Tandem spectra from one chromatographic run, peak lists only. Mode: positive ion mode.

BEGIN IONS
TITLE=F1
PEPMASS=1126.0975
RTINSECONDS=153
118.064 13
132.078 12
146.061 16
188.072 45
201.120 12
205.097 100
206.100 22
207.107 13
347.154 18
402.200 15
435.327 12
523.233 17
606.159 14
627.198 13
652.901 12
657.140 13
662.041 13
667.063 15
757.716 14
922.008 27
923.005 14
935.125 12
END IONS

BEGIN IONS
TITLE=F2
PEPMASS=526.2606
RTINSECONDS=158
86.094 34
88.041 24
102.112 22
110.072 100
127.064 22
130.050 22
132.073 21
136.076 25
201.122 36
204.063 25
213.127 24
227.113 76
244.166 21
246.152 21
266.083 22
271.057 22
294.142 22
341.217 34
391.219 26
397.222 47
419.193 23
509.259 24
END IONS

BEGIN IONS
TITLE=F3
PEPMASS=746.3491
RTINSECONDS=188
203.100 100
212.102 18
218.097 23
228.133 13
229.161 12
244.128 25
246.092 52
247.078 15
299.133 18
299.168 23
317.135 79
318.113 28
328.215 18
430.216 28
431.205 14
499.232 29
501.268 19
506.231 14
544.254 28
545.241 24
600.213 12
746.359 13
END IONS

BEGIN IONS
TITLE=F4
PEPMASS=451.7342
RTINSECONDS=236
104.055 17
120.081 60
167.080 16
195.077 17
211.143 20
211.178 16
212.102 27
213.121 15
215.140 43
217.095 29
217.128 16
229.154 100
235.106 16
239.177 28
244.128 15
260.137 16
307.118 16
332.119 17
340.230 37
350.133 46
423.225 15
435.222 27
END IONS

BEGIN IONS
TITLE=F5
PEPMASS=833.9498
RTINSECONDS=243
215.139 100
216.143 19
316.189 12
340.158 10
363.174 9
428.214 28
453.247 9
545.293 26
545.339 9
588.302 15
638.348 12
644.886 11
653.365 20
654.367 9
655.370 9
779.391 18
797.398 16
807.467 10
815.418 14
816.412 11
830.444 17
831.447 11
END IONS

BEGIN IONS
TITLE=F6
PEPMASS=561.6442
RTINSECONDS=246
133.023 7
136.042 65
137.047 9
213.033 14
217.080 45
218.083 19
229.097 18
230.056 100
231.039 10
235.086 92
245.066 23
252.030 10
263.075 30
264.073 8
337.139 13
346.075 10
365.128 16
417.113 8
422.093 8
431.113 14
468.128 8
476.119 9
END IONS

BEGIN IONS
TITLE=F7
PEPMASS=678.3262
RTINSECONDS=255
169.139 23
199.071 64
201.123 23
213.120 27
217.132 26
229.157 100
242.121 24
266.124 27
270.108 33
367.168 30
428.215 25
436.183 24
440.247 51
441.261 33
509.273 29
527.232 25
535.254 34
567.078 24
583.246 32
601.262 27
647.306 32
676.364 26
END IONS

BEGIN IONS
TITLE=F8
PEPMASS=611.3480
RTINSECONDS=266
84.049 8
116.071 18
169.136 13
197.125 9
227.112 9
229.159 8
230.115 10
245.114 100
246.117 20
295.189 19
296.196 13
336.696 12
342.181 10
344.181 9
355.167 11
395.263 10
427.286 7
439.267 9
553.272 8
553.776 10
583.324 11
584.328 11
END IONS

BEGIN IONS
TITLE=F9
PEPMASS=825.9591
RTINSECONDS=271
199.111 7
227.102 10
229.156 8
230.114 15
331.158 15
344.181 83
345.184 20
346.187 10
395.266 6
472.236 8
583.328 8
608.329 7
609.340 6
626.353 18
698.408 7
707.407 38
708.402 8
709.408 7
725.416 100
726.423 32
727.431 11
825.949 8
END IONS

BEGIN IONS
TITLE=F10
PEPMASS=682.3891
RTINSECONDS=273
173.128 8
197.127 9
212.134 11
226.120 10
229.156 10
230.114 15
263.136 31
296.203 8
340.159 11
360.192 100
361.191 20
375.716 20
395.264 9
409.216 7
425.240 8
453.243 12
594.451 8
635.353 11
638.348 14
653.363 21
654.368 14
655.355 7
END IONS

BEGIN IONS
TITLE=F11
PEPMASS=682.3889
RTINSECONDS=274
169.131 5
197.130 6
230.114 9
244.128 6
263.140 25
264.143 9
357.186 9
360.193 100
361.193 30
375.710 9
376.219 5
409.249 6
426.278 6
453.242 9
459.263 5
523.281 5
583.312 6
592.969 5
625.365 5
638.351 15
653.361 20
654.369 8
END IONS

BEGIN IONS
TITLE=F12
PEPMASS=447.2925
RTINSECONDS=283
116.072 12
124.017 13
130.997 13
136.076 13
146.058 15
166.982 13
169.098 13
173.125 12
177.111 14
194.098 12
196.973 17
208.061 13
213.130 16
217.123 16
230.062 12
269.072 15
283.728 12
293.188 13
317.184 13
387.322 16
422.769 12
447.291 100
END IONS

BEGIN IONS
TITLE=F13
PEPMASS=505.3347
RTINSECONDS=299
116.068 13
131.000 10
132.996 14
184.977 14
187.116 13
188.978 13
193.138 15
216.123 14
258.003 14
281.015 14
307.258 12
318.914 13
324.902 13
342.171 14
362.900 12
367.092 14
369.148 15
375.227 11
433.269 11
459.180 13
499.811 12
505.337 100
END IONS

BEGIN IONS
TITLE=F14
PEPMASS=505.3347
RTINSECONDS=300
94.067 11
131.002 9
164.843 8
173.047 9
205.012 10
214.004 10
215.139 11
222.079 8
226.162 9
241.070 10
243.018 11
259.117 9
285.979 9
287.049 9
292.150 8
319.198 9
335.996 9
344.411 9
414.257 9
416.274 9
433.281 10
505.336 100
END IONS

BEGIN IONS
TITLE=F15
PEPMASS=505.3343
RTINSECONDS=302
116.072 7
149.013 7
155.094 7
210.096 7
213.019 6
227.105 7
227.950 8
229.148 7
231.058 7
293.195 9
296.899 6
306.227 7
314.933 6
335.135 6
341.246 6
350.134 7
357.666 9
374.653 8
384.420 7
419.033 7
439.185 7
505.334 100
END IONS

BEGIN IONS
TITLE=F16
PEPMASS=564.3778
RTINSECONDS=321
116.922 24
147.020 21
175.051 24
184.032 27
199.129 24
208.965 27
228.972 26
305.956 35
321.657 27
345.977 27
379.053 21
391.956 21
407.949 24
416.814 26
416.896 22
422.320 24
454.167 22
462.107 22
471.953 26
520.251 20
562.708 24
564.376 100
END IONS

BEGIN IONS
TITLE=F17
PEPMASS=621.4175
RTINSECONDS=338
117.088 10
133.060 9
207.013 9
219.948 8
233.124 9
249.045 8
286.039 10
303.918 10
312.964 10
349.409 9
350.949 8
371.938 10
402.164 10
412.979 10
463.034 9
463.206 8
476.017 9
485.015 9
501.243 10
527.270 8
567.902 10
621.416 100
END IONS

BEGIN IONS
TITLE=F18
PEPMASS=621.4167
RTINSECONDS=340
206.001 8
206.121 9
253.029 9
266.706 9
269.303 10
329.963 8
352.948 8
354.949 9
413.957 10
441.872 9
444.202 9
452.139 8
465.042 8
466.939 9
474.954 8
503.907 9
514.349 8
530.062 8
540.003 10
542.589 8
564.283 9
621.415 100
END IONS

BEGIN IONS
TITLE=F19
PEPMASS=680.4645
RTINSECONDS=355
113.059 27
149.010 26
217.039 28
218.856 21
218.994 31
341.150 21
405.247 22
412.987 22
429.140 21
435.025 23
437.196 22
467.176 25
525.031 23
530.905 21
551.409 33
558.918 21
590.850 20
596.750 23
607.089 20
619.099 24
638.078 21
680.460 100
END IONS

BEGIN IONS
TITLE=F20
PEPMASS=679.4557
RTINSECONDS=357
118.090 6
122.070 7
149.015 8
176.067 6
275.121 6
284.961 6
298.944 6
316.950 6
436.893 6
437.159 6
438.177 8
438.794 7
495.133 7
519.072 7
534.080 6
539.930 7
542.900 6
603.020 6
617.814 6
622.021 7
661.371 6
679.462 100
END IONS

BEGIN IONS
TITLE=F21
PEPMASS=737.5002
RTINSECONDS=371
115.034 10
117.096 10
118.094 21
135.002 9
185.167 9
249.068 12
294.940 11
313.041 9
327.006 12
342.198 10
343.239 9
352.878 11
428.243 9
437.197 34
438.194 20
439.194 10
493.997 11
559.134 11
561.435 9
699.266 9
735.539 10
737.503 100
END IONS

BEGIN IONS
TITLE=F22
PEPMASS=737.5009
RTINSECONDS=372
133.087 7
151.009 9
218.147 8
232.084 8
254.138 7
274.070 7
288.070 7
344.167 7
348.889 8
359.209 7
361.152 8
365.217 8
371.156 8
409.295 7
437.190 12
437.250 8
477.284 11
491.935 9
492.976 8
529.116 8
717.615 9
737.500 100
END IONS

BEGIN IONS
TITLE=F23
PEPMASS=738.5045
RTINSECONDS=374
169.020 18
236.875 17
247.070 19
373.911 22
407.038 18
424.438 20
425.004 21
437.196 49
525.738 17
531.542 20
560.936 17
572.916 18
618.313 22
635.044 16
641.291 18
646.270 17
683.298 17
697.091 23
697.149 18
735.118 18
735.652 18
738.499 100
END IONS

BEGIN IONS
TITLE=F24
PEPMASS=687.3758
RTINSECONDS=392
190.959 8
199.913 12
267.092 11
294.892 9
317.141 16
318.153 11
323.157 30
331.982 8
335.156 24
335.235 9
336.167 9
353.075 9
353.166 38
354.168 9
359.126 9
375.096 8
409.189 100
410.197 36
412.200 11
413.262 9
414.192 8
617.029 11
END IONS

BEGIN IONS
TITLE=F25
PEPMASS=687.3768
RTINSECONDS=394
136.935 16
170.974 12
237.141 11
302.180 13
323.157 19
324.164 14
335.154 49
353.160 29
354.166 11
355.173 11
409.190 100
410.191 66
411.187 40
412.656 10
413.262 12
415.006 15
423.194 12
499.277 11
514.147 13
551.479 13
596.317 11
596.390 18
END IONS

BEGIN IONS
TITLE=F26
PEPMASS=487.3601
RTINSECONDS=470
97.101 9
145.048 7
197.081 5
213.042 12
236.906 7
309.013 5
314.041 9
315.197 7
316.144 9
342.900 11
375.192 6
383.162 10
387.333 7
403.277 6
459.316 5
467.330 6
485.300 6
485.368 8
485.423 5
487.359 100
END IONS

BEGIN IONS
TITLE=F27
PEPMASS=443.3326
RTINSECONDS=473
106.101 9
137.096 9
149.027 8
165.088 9
167.066 6
185.077 11
185.098 9
194.040 9
197.067 7
213.042 10
226.156 12
227.149 10
290.803 7
299.226 7
311.288 7
312.264 7
313.199 7
329.992 7
341.197 6
397.251 7
427.268 6
443.333 100
END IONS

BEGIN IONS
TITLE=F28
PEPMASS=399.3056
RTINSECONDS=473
80.945 8
107.091 11
121.105 8
143.005 9
148.174 6
153.125 8
238.981 7
245.064 9
267.089 11
271.152 9
283.265 11
310.289 7
343.249 11
397.687 5
399.304 100
END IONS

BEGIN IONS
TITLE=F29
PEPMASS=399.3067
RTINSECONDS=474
154.945 7
180.182 8
191.030 8
200.104 12
223.970 8
225.093 6
241.174 13
264.260 7
273.015 9
311.291 13
317.091 6
339.327 12
343.220 11
355.215 10
356.212 9
356.261 9
357.143 11
357.169 7
370.172 7
390.937 6
397.394 16
399.310 100
END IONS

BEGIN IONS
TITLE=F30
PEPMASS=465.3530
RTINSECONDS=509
84.081 13
119.966 11
135.021 10
148.974 9
177.108 10
185.949 15
209.163 14
237.984 13
242.969 12
243.828 12
288.138 13
298.130 10
299.058 14
311.290 43
313.287 12
320.161 8
335.810 10
368.354 8
411.268 8
412.362 11
426.049 13
465.355 100
END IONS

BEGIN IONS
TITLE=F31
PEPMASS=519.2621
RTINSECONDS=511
137.134 14
188.853 10
193.152 9
233.136 11
242.192 11
250.822 9
299.227 13
307.110 9
309.118 9
317.174 9
345.211 19
363.186 10
364.167 12
385.182 11
406.246 12
418.042 9
458.329 9
477.316 12
516.372 19
517.313 10
517.580 9
519.258 100
END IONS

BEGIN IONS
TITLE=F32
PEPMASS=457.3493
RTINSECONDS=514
111.117 11
156.079 9
169.087 9
184.890 11
184.915 9
191.847 11
200.861 16
232.123 8
236.025 11
277.203 10
283.266 9
353.300 7
370.154 11
395.186 9
413.258 9
418.240 6
422.315 12
437.238 8
439.260 6
452.170 5
455.138 5
457.349 100
END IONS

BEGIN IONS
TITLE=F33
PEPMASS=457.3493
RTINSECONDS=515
97.071 14
176.070 10
184.890 17
187.938 13
191.982 10
212.810 13
236.875 10
265.072 7
268.140 11
270.201 9
288.793 10
311.289 5
353.360 9
371.164 9
391.878 15
403.305 10
411.281 13
413.267 6
421.311 10
455.324 6
455.355 8
457.348 100
END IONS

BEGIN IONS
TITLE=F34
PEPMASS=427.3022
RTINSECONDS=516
106.079 14
111.079 13
129.098 14
147.116 13
149.134 16
163.115 9
165.137 12
186.152 8
189.022 14
204.123 8
284.093 12
285.085 9
299.254 10
301.135 14
324.328 13
326.280 9
343.220 15
373.827 10
381.286 8
425.286 100
425.332 12
427.300 51
END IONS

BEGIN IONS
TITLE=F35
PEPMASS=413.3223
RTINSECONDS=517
111.908 7
119.083 6
133.103 7
162.103 7
169.102 6
172.062 7
185.101 6
188.969 7
192.087 6
213.117 7
214.012 7
252.293 6
253.976 9
256.259 6
272.115 6
283.024 6
328.091 9
395.173 8
397.286 6
410.478 7
411.505 6
413.321 100
END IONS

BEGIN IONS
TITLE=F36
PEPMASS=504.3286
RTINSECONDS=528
107.052 11
111.046 9
123.113 9
147.113 10
149.168 9
180.134 9
188.113 9
190.123 9
191.108 9
209.144 10
212.976 10
236.127 26
245.137 9
249.126 9
254.139 23
332.176 25
392.204 26
393.207 12
444.309 58
445.311 9
502.317 11
504.327 100
END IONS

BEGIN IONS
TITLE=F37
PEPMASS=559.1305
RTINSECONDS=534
155.097 10
177.114 11
226.049 11
233.058 11
257.135 10
265.167 9
271.110 10
301.073 12
301.207 12
302.212 14
327.193 10
353.233 11
356.071 13
357.067 15
358.073 9
378.272 10
433.038 10
471.220 11
485.844 9
556.543 9
557.362 12
559.129 100
END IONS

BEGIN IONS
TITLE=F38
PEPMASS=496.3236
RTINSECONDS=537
133.087 40
149.059 46
158.081 41
176.062 46
197.116 39
232.008 41
233.934 44
234.108 41
263.181 41
281.186 55
284.260 41
309.176 44
335.214 39
335.239 49
347.223 41
368.334 41
413.096 45
451.121 46
453.319 58
463.864 41
494.228 42
496.327 100
END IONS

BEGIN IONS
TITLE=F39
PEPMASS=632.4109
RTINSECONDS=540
116.070 9
129.032 9
172.104 9
213.109 10
227.129 11
236.163 9
251.089 9
266.142 12
272.191 10
301.209 29
308.147 10
310.153 9
319.131 9
396.266 9
415.306 10
435.228 10
460.268 29
461.277 10
520.282 22
567.883 9
572.390 26
632.413 100
END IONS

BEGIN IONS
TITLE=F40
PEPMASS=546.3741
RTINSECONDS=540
113.057 12
123.082 14
143.075 14
173.097 16
179.066 24
181.085 12
276.157 12
278.207 12
301.221 13
336.178 15
355.245 13
357.260 12
377.188 18
389.179 14
401.311 12
434.261 27
435.256 17
462.214 12
507.377 12
543.285 14
543.317 16
546.374 100
END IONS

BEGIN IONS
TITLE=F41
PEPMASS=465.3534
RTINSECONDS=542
134.061 10
155.015 16
163.105 15
164.104 14
177.163 11
194.999 12
233.127 12
240.231 11
241.150 10
259.121 11
278.140 10
293.178 14
295.134 13
310.307 11
311.088 10
313.269 11
353.232 14
355.275 10
359.118 10
368.362 10
375.207 11
465.351 100
END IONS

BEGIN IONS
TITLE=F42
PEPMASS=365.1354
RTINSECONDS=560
105.070 91
132.994 81
149.018 75
186.967 51
242.050 100
275.056 47
365.138 85
END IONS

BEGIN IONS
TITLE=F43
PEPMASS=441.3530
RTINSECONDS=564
60.080 8
130.161 13
168.060 12
174.105 9
181.163 9
184.885 8
185.886 11
201.160 9
215.002 9
283.142 8
306.119 10
306.829 9
328.184 11
349.141 9
352.190 10
370.264 7
381.250 9
385.137 11
438.504 7
439.180 8
439.347 9
441.352 100
END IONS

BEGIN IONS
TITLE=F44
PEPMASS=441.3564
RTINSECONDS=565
74.898 14
109.060 12
152.106 14
183.138 12
184.210 16
184.891 13
188.108 13
192.013 14
223.091 13
241.191 9
242.099 8
262.864 13
272.103 10
291.129 11
300.987 9
341.195 12
380.390 9
397.252 12
399.236 12
403.302 9
421.039 12
441.356 100
END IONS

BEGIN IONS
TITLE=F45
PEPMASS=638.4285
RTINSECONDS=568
87.042 100
88.047 40
115.072 46
175.133 64
188.107 40
200.124 40
203.124 41
221.133 52
257.224 51
262.173 47
263.146 38
320.136 42
341.182 41
357.166 40
396.776 41
408.398 41
533.331 39
561.849 38
573.386 42
577.388 46
635.373 82
636.401 54
END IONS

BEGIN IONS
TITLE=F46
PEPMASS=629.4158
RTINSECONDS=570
81.038 51
87.044 80
117.092 62
190.898 33
200.127 38
215.096 37
226.943 32
233.184 35
242.281 35
261.167 55
262.170 57
266.138 100
283.169 35
298.017 39
308.148 100
442.817 49
475.366 34
521.293 38
568.409 33
568.440 53
627.342 33
627.407 40
END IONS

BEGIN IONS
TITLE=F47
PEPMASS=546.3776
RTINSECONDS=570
139.040 12
139.072 21
159.117 10
165.054 17
183.062 19
191.070 10
201.087 10
205.047 10
225.094 11
255.086 11
269.176 11
309.065 12
377.192 11
432.221 13
434.250 13
437.212 27
489.325 11
491.332 10
543.430 15
544.358 23
544.446 11
546.373 100
END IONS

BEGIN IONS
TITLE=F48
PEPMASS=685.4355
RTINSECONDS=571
89.061 16
108.054 18
133.085 18
144.077 19
164.920 17
177.113 17
203.910 22
215.175 15
276.812 15
284.820 28
325.135 18
331.200 17
352.232 19
379.998 18
384.222 18
575.502 15
615.046 16
628.419 19
658.425 18
683.278 15
683.404 16
685.441 100
END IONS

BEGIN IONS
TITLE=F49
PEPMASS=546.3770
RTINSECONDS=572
109.119 19
121.105 13
137.057 13
139.074 22
148.046 15
163.072 13
165.056 31
167.072 13
183.065 24
209.080 16
243.080 13
265.065 13
325.085 23
376.185 13
377.191 49
434.252 42
435.251 15
489.321 30
503.337 14
517.715 16
544.359 34
546.376 100
END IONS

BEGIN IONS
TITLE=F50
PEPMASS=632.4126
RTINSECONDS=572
133.092 13
162.912 17
175.135 15
199.177 16
207.022 13
211.098 39
213.112 14
213.249 16
248.134 16
293.176 28
306.132 15
333.353 14
356.071 25
359.206 14
456.293 14
460.264 20
477.320 17
520.289 15
572.390 22
586.418 14
630.401 47
632.411 100
END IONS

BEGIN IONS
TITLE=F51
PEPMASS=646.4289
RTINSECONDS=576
117.090 12
124.085 13
154.968 13
179.111 12
184.886 12
234.147 36
241.105 15
263.151 14
266.323 12
280.151 30
281.172 12
341.289 12
472.324 12
474.266 16
534.307 25
560.394 12
576.380 13
586.406 28
588.415 16
643.916 12
644.409 20
646.427 100
END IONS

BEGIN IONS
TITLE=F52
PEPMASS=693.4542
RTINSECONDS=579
101.064 4
104.990 5
165.094 4
184.888 7
209.074 4
211.094 7
314.855 4
337.934 4
345.216 4
414.799 4
437.084 4
437.214 14
437.296 5
483.374 5
495.217 4
505.350 29
506.350 9
549.506 5
551.504 14
634.428 4
691.442 16
693.452 100
END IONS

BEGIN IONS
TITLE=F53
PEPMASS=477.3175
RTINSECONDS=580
144.058 13
153.053 26
171.016 10
178.850 13
191.036 10
195.174 10
253.067 17
254.065 13
263.169 10
304.143 11
311.293 17
311.327 10
357.268 10
358.148 10
365.192 37
366.193 9
371.260 11
420.186 9
433.058 11
474.981 10
475.423 11
477.320 100
END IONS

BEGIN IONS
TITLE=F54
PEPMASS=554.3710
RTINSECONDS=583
112.100 16
176.067 16
177.112 24
207.133 20
211.097 16
234.115 53
236.128 73
237.131 41
254.139 100
255.141 19
274.104 16
283.172 17
386.232 19
415.290 17
446.251 29
493.123 17
498.369 29
544.282 16
551.382 22
551.630 19
552.635 18
554.374 76
END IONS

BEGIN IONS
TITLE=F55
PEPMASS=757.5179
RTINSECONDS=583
132.102 53
175.136 46
186.122 45
215.150 55
233.181 86
244.160 62
280.156 39
291.214 69
331.215 37
395.309 35
424.275 35
429.279 43
431.112 39
448.294 36
450.363 39
545.366 35
564.379 37
700.845 42
753.451 44
755.482 57
755.624 35
757.509 100
END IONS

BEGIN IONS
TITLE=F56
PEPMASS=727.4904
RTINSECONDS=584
115.074 17
179.103 16
183.173 19
199.132 18
216.141 17
235.162 16
280.170 19
306.168 16
315.201 16
324.182 23
361.208 40
362.213 22
364.171 17
388.244 29
389.252 18
426.807 16
667.458 26
669.454 17
685.432 94
686.444 45
724.422 22
727.484 100
END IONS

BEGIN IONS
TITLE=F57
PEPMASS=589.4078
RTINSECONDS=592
55.998 9
96.079 7
123.115 7
142.130 7
171.006 7
172.120 8
185.080 13
199.130 100
200.134 19
208.894 7
219.180 7
226.127 8
242.279 8
263.215 9
279.977 7
286.137 8
305.164 7
378.221 7
384.951 8
413.258 22
565.868 7
587.557 10
END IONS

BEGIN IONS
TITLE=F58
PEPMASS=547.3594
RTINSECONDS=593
136.838 11
138.148 15
157.084 100
158.090 10
158.983 10
181.795 10
248.128 22
248.203 10
284.154 14
291.248 12
301.147 15
302.146 10
381.150 12
393.201 13
401.145 10
413.110 9
413.265 70
414.269 15
536.274 11
544.426 14
545.317 10
545.418 11
END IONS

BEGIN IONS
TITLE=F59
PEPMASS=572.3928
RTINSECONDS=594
174.129 12
185.129 12
193.122 15
202.089 14
207.130 11
211.100 13
220.134 11
221.135 13
248.126 29
265.960 11
266.138 12
267.140 12
348.129 11
400.250 21
458.334 11
460.259 23
462.284 11
465.026 12
512.366 30
513.376 16
569.431 21
572.390 100
END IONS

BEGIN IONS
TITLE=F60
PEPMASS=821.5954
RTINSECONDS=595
87.048 14
115.074 11
140.092 12
163.100 12
181.235 11
207.124 14
239.169 11
264.177 13
300.800 12
343.770 11
372.690 12
385.763 11
431.349 14
449.030 11
579.817 12
625.532 13
762.766 13
786.507 12
801.344 13
817.486 15
819.522 12
821.593 100
END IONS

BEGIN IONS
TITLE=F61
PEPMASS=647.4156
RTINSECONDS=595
154.059 13
177.153 12
214.122 14
227.132 11
239.126 12
244.135 11
245.143 11
253.148 14
281.135 26
358.249 11
367.182 12
391.256 11
413.269 14
417.034 11
475.267 16
492.227 13
494.349 12
535.281 15
536.292 11
587.381 27
645.426 34
647.415 100
END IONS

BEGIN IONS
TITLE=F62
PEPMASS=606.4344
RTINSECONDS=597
87.048 20
190.122 23
217.120 48
218.122 24
225.189 18
234.146 20
235.131 59
258.150 64
276.159 72
277.163 77
304.151 26
322.163 50
323.168 27
336.181 30
364.174 39
382.188 32
434.293 45
435.299 18
494.305 39
603.454 26
604.410 28
606.432 100
END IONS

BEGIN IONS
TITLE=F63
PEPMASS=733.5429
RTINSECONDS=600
87.041 11
135.116 12
158.975 11
165.092 12
178.107 14
184.070 12
225.105 14
251.181 11
284.811 11
341.213 11
375.339 12
395.392 11
400.265 10
405.008 11
405.300 12
431.257 11
547.329 12
561.370 14
572.389 12
580.057 10
591.523 13
733.543 100
END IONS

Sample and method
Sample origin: Pseudomonas aeruginosa
MS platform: maXis
Study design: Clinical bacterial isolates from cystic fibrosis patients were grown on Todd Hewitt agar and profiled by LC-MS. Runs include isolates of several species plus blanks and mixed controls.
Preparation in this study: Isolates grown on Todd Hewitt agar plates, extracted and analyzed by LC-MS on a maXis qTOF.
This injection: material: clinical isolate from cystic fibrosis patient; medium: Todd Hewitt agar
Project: CF Strains Todd Hewitt Agar
